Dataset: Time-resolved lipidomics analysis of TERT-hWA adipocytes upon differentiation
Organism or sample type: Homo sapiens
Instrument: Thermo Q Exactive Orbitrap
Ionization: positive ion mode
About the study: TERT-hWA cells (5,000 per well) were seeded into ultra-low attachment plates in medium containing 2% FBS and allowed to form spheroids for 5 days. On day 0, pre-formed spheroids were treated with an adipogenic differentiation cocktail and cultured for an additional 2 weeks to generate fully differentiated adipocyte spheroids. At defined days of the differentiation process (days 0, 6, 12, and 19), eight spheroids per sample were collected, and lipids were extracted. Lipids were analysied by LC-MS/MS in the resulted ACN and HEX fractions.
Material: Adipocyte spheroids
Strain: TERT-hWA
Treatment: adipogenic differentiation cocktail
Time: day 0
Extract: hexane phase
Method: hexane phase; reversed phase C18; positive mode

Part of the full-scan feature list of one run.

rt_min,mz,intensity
6.44,578.4217,6.2e4
6.44,859.6073,4.4e4
6.44,687.4815,4.3e4
6.44,426.4316,3.8e4
6.53,324.3266,2.0e5
6.53,345.3369,8.3e4
6.53,596.5107,7.2e4
6.53,390.3947,5.0e4
6.53,253.1424,3.0e4
6.53,834.7661,3.0e4
6.58,399.3477,6.8e4
6.58,302.2330,3.8e4
6.58,408.9193,3.4e4
6.58,323.1470,3.0e4
6.62,369.2429,2.1e5
6.62,541.2854,2.1e5
6.62,576.4188,2.0e5
6.62,459.2703,3.1e4
6.67,552.4841,9.6e4
6.67,375.0669,3.8e4
6.67,337.2353,3.8e4
6.67,350.8226,3.8e4
6.67,431.3168,3.7e4
6.71,606.4166,2.1e5
6.71,589.3899,1.7e5
6.71,442.3897,1.4e5
6.71,397.3318,1.4e5
6.71,611.3717,1.3e5
6.71,278.2694,2.9e4
6.76,436.8710,1.5e5
6.76,404.3316,1.2e5
6.76,405.3347,6.9e4
6.76,269.0747,5.2e4
6.76,377.3268,2.9e4
6.85,508.4579,1.3e5
6.85,421.3295,4.5e4
6.89,532.4013,1.2e5
6.89,377.3027,5.2e4
6.89,845.5909,3.8e4
6.89,406.2442,3.8e4
6.89,554.7855,3.1e4
6.94,253.1801,1.8e5
6.94,360.3241,1.5e5
6.94,517.3321,1.5e5
6.94,509.3252,8.3e4
6.94,251.1641,6.0e4
6.94,295.2268,5.4e4
6.94,776.8083,3.1e4
6.94,280.2124,3.0e4
6.98,595.3767,1.0e5
6.98,407.3342,3.0e4
7.03,516.4267,2.0e5
7.03,368.8831,1.9e5
7.03,488.3954,1.8e5
7.03,464.4315,1.5e5
7.03,493.3507,1.4e5
7.03,620.3956,1.3e5
7.03,326.3421,1.2e5
7.03,306.1916,4.0e4
7.03,336.2385,3.3e4
7.03,440.4471,3.2e4
7.03,283.2261,3.1e4
7.03,358.3322,2.9e4
7.07,445.3319,1.1e5
7.07,283.1525,3.6e4
7.07,285.1311,3.6e4
7.07,325.1628,3.5e4
7.07,317.8859,2.9e4
7.12,580.2289,1.6e5
7.12,479.3537,1.5e5
7.12,562.8180,8.3e4
7.12,458.4209,5.2e4
7.12,304.1758,4.8e4
7.12,316.2487,4.3e4
7.12,359.8591,3.0e4
7.16,467.3140,9.8e4
7.16,804.2647,8.8e4
7.16,348.2387,4.4e4
7.16,631.8090,3.3e4
7.16,339.1419,3.1e4
7.16,252.9975,3.1e4
7.21,541.2961,1.0e5
7.21,422.3852,5.8e4
7.21,604.7908,5.5e4
7.21,586.3539,5.4e4
7.21,371.1015,5.0e4
7.21,486.7979,4.1e4
7.21,336.2020,3.7e4
7.21,446.3354,3.5e4
7.21,759.5026,3.4e4
7.21,340.9306,3.3e4
7.25,420.4055,1.6e5
7.25,687.4156,1.5e5
7.25,284.1863,5.0e4
7.25,368.8719,3.4e4
7.25,330.2640,3.2e4
7.29,1159.6863,1.3e5
7.29,1138.7570,1.0e5
7.29,564.3682,5.6e4
7.29,448.4003,5.2e4
7.29,350.9873,3.9e4
7.29,260.1496,3.8e4
7.29,276.1809,3.3e4
7.29,411.1725,3.3e4
7.34,447.3221,9.8e4
7.34,630.8054,6.6e4
7.34,901.6526,5.7e4
7.34,820.7781,3.1e4
7.38,469.3021,7.9e4
7.38,488.3043,7.5e4
7.38,537.3178,6.3e4
7.38,887.6385,4.9e4
7.38,620.7766,4.8e4
7.38,276.1195,4.5e4
7.38,496.8270,3.8e4
7.38,505.4009,3.7e4
7.43,931.6435,1.0e5
7.43,492.3679,1.0e5
7.43,549.3371,7.0e4
7.43,538.8005,5.2e4
7.43,594.3951,5.2e4
7.43,322.2228,4.7e4
7.43,606.7879,4.6e4
7.43,400.9038,3.2e4
7.47,366.3733,2.3e5
7.47,666.4287,1.3e5
7.47,694.4601,1.2e5
7.47,289.1799,7.4e4
7.47,534.4164,6.3e4
7.47,910.7136,5.4e4
7.47,404.4101,4.5e4
7.47,742.7622,3.6e4
7.47,564.8147,3.2e4
7.51,376.3789,1.2e5
7.51,349.2375,5.7e4
7.51,359.3522,5.7e4
7.51,295.1522,4.2e4
7.51,385.2352,2.8e4
7.56,1039.7003,2.1e5
7.56,420.2902,1.9e5
7.56,459.2538,1.8e5
7.56,609.3348,1.3e5
7.56,258.1704,4.3e4
7.56,299.2584,3.6e4
7.56,257.1367,3.5e4
7.56,406.2443,3.2e4
7.61,304.2123,5.0e4
7.61,393.2882,4.9e4
7.61,373.0699,4.0e4
7.65,444.4055,2.1e5
7.65,272.9443,3.1e4
7.65,364.8106,3.1e4
7.69,472.4381,2.3e5
7.69,427.3799,1.4e5
7.69,724.5069,9.9e4
7.69,376.0604,9.7e4
7.69,572.8478,8.6e4
7.69,696.4750,6.9e4
7.69,320.2435,4.1e4
7.69,278.2693,3.9e4
7.69,563.8221,3.4e4
7.74,340.3577,1.8e5
7.74,492.3761,7.6e4
7.74,562.4840,7.4e4
7.74,493.3703,7.1e4
7.74,672.7782,4.5e4
7.74,740.7663,4.2e4
7.74,332.2434,3.1e4
7.78,929.6849,2.3e5
7.78,649.4023,1.7e5
7.78,307.1905,1.6e5
7.78,893.6859,8.6e4
7.78,536.1663,6.3e4
7.78,276.8788,5.5e4
7.78,580.4582,4.7e4
7.78,306.1916,4.1e4
7.78,456.4049,4.1e4
7.78,259.1524,3.2e4
7.78,368.8718,3.1e4
7.83,544.4371,1.5e5
7.83,442.3900,5.1e4
7.83,252.1812,3.4e4
7.83,742.7629,3.3e4
7.83,808.7535,2.8e4
7.87,253.2162,3.7e4
7.87,294.2644,3.4e4
7.87,330.2641,3.4e4
7.87,377.3269,3.2e4
7.92,463.3194,1.7e5
7.92,873.6233,4.2e4
7.92,376.2335,4.1e4
7.92,495.8343,4.1e4
7.92,281.2112,4.0e4
7.92,628.1945,3.3e4
7.92,290.1603,3.2e4
7.92,283.2260,2.9e4
7.96,448.4365,6.9e4
7.96,427.3681,4.5e4
7.96,557.4454,3.6e4
7.96,476.9062,2.9e4
7.96,702.5374,2.9e4
8.00,496.3798,1.0e5
8.00,352.3578,8.6e4
8.00,554.4221,6.4e4
8.00,268.1758,4.0e4
8.00,554.7855,2.8e4
8.05,448.2745,1.0e5
8.05,410.3187,7.6e4
8.05,834.7655,3.8e4
8.05,281.1653,3.0e4
8.09,558.3588,2.0e5
8.09,461.3064,1.8e5
8.09,535.2829,1.5e5
8.09,434.3062,1.2e5
8.14,576.4055,8.6e4
8.14,604.4370,8.0e4
8.14,708.8208,5.2e4
8.14,408.3113,4.5e4
8.18,537.3564,8.8e4
8.18,592.5519,5.0e4
8.18,514.8763,4.6e4
8.18,302.2329,3.6e4
8.18,428.4107,3.2e4
8.18,316.1757,3.0e4
8.18,830.8092,2.9e4
8.23,544.4582,2.0e5
8.23,722.4919,1.7e5
8.23,348.2386,3.5e4
8.27,393.3396,8.1e4
8.27,462.1474,5.6e4
8.27,405.3346,5.5e4
8.27,419.3491,3.4e4
8.27,259.2055,2.8e4
8.27,340.2122,2.7e4
8.32,467.3175,2.3e5
8.32,490.3933,2.0e5
8.32,654.2480,1.6e5
8.32,258.2068,4.6e4
8.36,371.1016,3.6e4
8.36,368.8721,2.7e4
8.41,497.3613,2.0e5
8.41,475.3792,1.8e5
8.41,431.2384,3.4e4
8.45,585.3590,1.0e5
8.45,586.3631,6.6e4
8.45,578.3738,5.4e4
8.45,513.3356,4.5e4
8.45,278.2694,3.1e4
8.45,359.8594,3.1e4
8.45,325.1995,2.8e4
8.45,330.3008,2.5e4
8.50,558.3591,1.6e5
8.50,535.2830,1.3e5
8.50,352.2484,3.1e4
8.50,309.1314,3.0e4
8.50,272.9453,3.0e4
8.50,319.2244,2.8e4
8.50,311.1848,2.7e4
8.54,332.3316,5.7e4
8.54,696.4762,5.2e4
8.54,295.1157,3.3e4
8.54,281.1653,3.2e4
8.59,486.4164,2.1e5
8.59,569.3857,1.9e5
8.59,564.4303,1.3e5
8.59,514.4477,1.1e5
8.59,724.5079,9.8e4
8.59,679.4503,5.2e4
8.59,308.2074,2.9e4
8.63,381.1893,3.4e4
8.63,281.1366,3.4e4
8.67,461.3063,1.0e5
8.67,548.5261,6.4e4
8.72,722.5287,1.4e5
8.72,677.4707,1.1e5
8.72,557.4459,3.5e4
8.72,482.2883,2.8e4
8.76,404.4106,5.8e4
8.76,309.1679,3.1e4
8.76,322.2956,2.6e4
8.81,608.4688,2.2e5
8.81,506.4007,1.9e5
8.81,283.1756,3.1e4
8.85,1194.8211,2.2e5
8.90,609.3955,1.8e5
8.90,654.4545,7.6e4
8.90,534.4532,5.6e4
8.90,481.4738,5.5e4
8.90,511.3774,5.2e4
8.90,377.3271,3.7e4
8.90,252.1812,3.2e4
8.90,560.4241,2.7e4
8.90,810.7507,2.7e4
8.95,383.3317,9.1e4
8.95,489.3950,4.8e4
8.95,400.2337,3.4e4
8.95,257.1367,3.3e4
8.95,430.3899,3.0e4
8.95,974.8158,2.8e4
8.95,429.8443,2.6e4
8.99,422.3428,2.0e5
8.99,662.4793,1.4e5
8.99,631.4735,6.7e4
8.99,676.5315,4.3e4
8.99,320.2438,3.1e4
8.99,336.2386,2.8e4
9.04,499.2898,5.3e4
9.04,489.8770,3.0e4
9.08,510.4531,5.2e4
9.08,536.8790,2.7e4
9.08,298.3475,2.6e4
9.12,733.4477,1.3e5
9.12,778.5057,9.6e4
9.12,409.2725,4.7e4
9.12,273.1391,2.6e4
9.17,700.4952,1.2e5
9.17,265.1803,3.2e4
9.17,343.1735,2.9e4
9.22,845.4954,1.0e5
9.22,823.5130,9.4e4
9.22,563.8222,4.1e4
9.22,375.0670,3.7e4
9.22,359.8595,3.2e4
9.22,424.8983,2.9e4
9.26,624.4190,1.6e5
9.26,607.3925,1.6e5
9.26,604.4011,1.3e5
9.26,629.3735,1.3e5
9.26,729.4500,8.8e4
9.26,281.1654,3.0e4
9.26,348.2388,2.7e4
9.30,713.4575,1.4e5
9.30,504.4999,6.0e4
9.30,319.2847,3.4e4
9.30,325.1998,2.9e4
9.30,307.3043,2.6e4
9.35,631.4973,1.9e5
9.35,346.3474,4.4e4
9.35,672.5268,3.1e4
9.35,257.0999,3.1e4
9.35,460.3066,2.9e4
9.35,427.2463,2.7e4
9.35,330.2643,2.7e4
9.39,709.8259,4.7e4
9.39,352.1032,4.3e4
9.39,525.3933,3.5e4
9.39,954.7576,3.4e4
9.39,286.2745,3.3e4
9.44,760.2021,2.3e5
9.44,714.4611,7.3e4
9.44,252.9976,4.0e4
9.44,259.2056,2.9e4
9.48,672.5001,2.1e5
9.48,710.4918,1.9e5
9.48,610.4089,1.9e5
9.48,602.4215,1.4e5
9.48,715.4458,1.2e5
9.48,658.4837,1.2e5
9.48,791.5252,1.0e5
9.48,644.4682,9.9e4
9.48,572.4891,9.6e4
9.48,305.1365,9.2e4
9.48,578.3741,6.7e4
9.48,666.6043,5.8e4
9.48,565.3881,5.7e4
9.48,641.8385,5.5e4
9.48,313.2358,3.8e4
9.48,439.8725,3.1e4
9.48,326.2544,3.1e4
9.48,699.7973,2.9e4
9.48,317.8860,2.9e4
9.53,959.6599,9.0e4
9.53,297.1314,3.2e4
9.53,292.2124,3.1e4
9.53,316.1758,3.0e4
9.53,279.1802,2.9e4
9.53,252.1814,2.9e4
9.57,507.3482,1.3e5
9.57,893.5973,7.9e4
9.57,640.5886,5.7e4
9.57,728.2667,5.7e4
9.57,503.4100,3.8e4
9.57,548.4681,3.7e4
9.57,259.1526,3.0e4
9.57,635.8805,3.0e4
9.57,845.8007,2.9e4
9.61,425.2155,9.3e4
9.61,888.6423,6.5e4
9.61,399.1786,4.1e4
9.61,476.9064,3.2e4
9.66,581.3976,1.0e5
9.66,301.9006,4.9e4
9.66,268.1548,4.6e4
9.66,777.8130,3.9e4
9.66,276.2174,3.5e4
9.66,431.2386,3.2e4
9.66,322.2955,3.1e4
9.70,886.7695,5.4e4
9.70,295.1521,4.4e4
9.70,496.8274,3.7e4
